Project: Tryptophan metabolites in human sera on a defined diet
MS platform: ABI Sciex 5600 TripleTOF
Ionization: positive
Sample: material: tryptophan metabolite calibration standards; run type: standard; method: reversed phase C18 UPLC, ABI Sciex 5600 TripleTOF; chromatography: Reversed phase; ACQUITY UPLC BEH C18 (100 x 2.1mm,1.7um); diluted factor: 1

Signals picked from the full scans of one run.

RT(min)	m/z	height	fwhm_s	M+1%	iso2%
4.68	191.127	1.4e2	23	-	-
4.68	132.976	1.4e2	44	-	-
4.68	172.011	1.4e2	16	-	-
4.68	234.890	1.3e2	9	-	-
4.68	179.126	1.3e2	48	-	-
4.68	217.184	1.2e2	25	-	-
4.68	153.108	1.2e2	14	-	-
4.68	153.069	1.2e2	41	-	-
4.68	245.882	1.2e2	32	-	-
4.68	115.099	1.1e2	25	-	-
4.68	108.971	1.0e2	46	-	-
4.68	179.004	1.0e2	34	-	-
4.68	105.964	9.6e1	44	-	-
4.68	281.084	9.4e1	32	-	-
4.68	136.125	9.2e1	18	-	-
4.68	81.944	8.8e1	62	-	-
4.68	156.906	8.4e1	18	-	-
4.68	135.131	8.3e1	18	-	-
4.68	192.968	8.1e1	28	-	-
4.68	161.112	6.6e1	18	-	-
4.68	102.063	6.3e1	18	-	-
4.68	195.120	6.3e1	14	-	-
4.68	189.885	6.2e1	18	-	-
4.68	159.130	6.1e1	41	-	-
4.68	149.922	4.6e1	23	-	-
4.72	140.084	2.1e2	53	-	-
4.72	96.053	1.2e2	64	-	-
4.72	84.952	1.1e2	39	-	-
4.72	85.001	9.8e1	34	-	-
4.72	68.998	8.9e1	57	-	-
4.72	86.103	5.9e1	23	-	-
4.72	138.067	5.8e1	16	-	-
4.76	87.951	2.3e2	32	-	-
4.76	138.994	2.3e2	23	-	-
4.76	191.956	2.2e2	21	-	-
4.76	158.482	2.2e2	12	-	-
4.76	148.950	2.0e2	14	-	-
4.76	144.116	1.9e2	57	-	-
4.76	147.128	1.8e2	41	-	-
4.76	393.343	1.6e2	21	-	-
